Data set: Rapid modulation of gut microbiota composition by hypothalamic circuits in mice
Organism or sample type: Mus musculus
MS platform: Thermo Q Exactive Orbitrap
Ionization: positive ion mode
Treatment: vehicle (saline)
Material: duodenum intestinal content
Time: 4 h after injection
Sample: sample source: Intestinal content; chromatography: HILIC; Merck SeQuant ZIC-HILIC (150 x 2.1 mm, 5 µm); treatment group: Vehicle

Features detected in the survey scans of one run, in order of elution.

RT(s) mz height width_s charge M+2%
341 139.1117 9.0e4 13 - -
341 123.0916 5.8e4 23 - -
341 196.1331 4.3e4 20 - -
341 95.0570 3.8e4 45 - -
341 141.0658 3.2e4 45 - -
344 478.3159 1.8e5 10 - -
344 83.0394 1.5e5 29 - -
344 840.6097 1.3e5 19 1 -
344 271.0921 1.0e5 13 - -
344 285.2169 5.6e4 23 - -
344 298.1759 4.4e4 16 - -
347 430.3159 1.4e6 16 1 -
347 456.3315 1.3e6 13 1 -
347 130.1226 7.2e5 10 - -
347 535.3224 6.7e5 26 1 -
347 206.0480 5.3e5 19 1 -
347 842.6258 4.1e5 16 1 15
347 72.0808 3.7e5 16 1 -
347 410.1045 3.1e5 16 - -
347 476.3013 1.2e5 19 - -
347 228.1592 7.5e4 16 - -
347 725.5195 4.8e4 29 2 -
347 86.0235 4.2e4 111 - -
347 95.0565 3.2e4 29 - -
347 440.2502 2.8e4 13 - -
351 176.1280 1.2e6 10 - -
351 174.1488 5.4e5 13 - -
351 83.0577 4.5e5 16 - -
351 814.5943 1.0e5 16 - -
351 190.0973 9.2e4 10 - -
351 534.3705 5.5e4 36 - -
351 210.0551 4.2e4 16 - -
354 116.1070 1.7e6 10 - -
354 264.1591 8.5e5 16 1 -
354 130.1590 7.1e5 19 - -
354 190.0497 2.3e5 16 - -
354 206.1174 1.9e5 13 - -
354 168.1382 1.3e5 19 - -
354 274.1862 1.0e5 13 - -
354 771.3800 8.2e4 13 - -
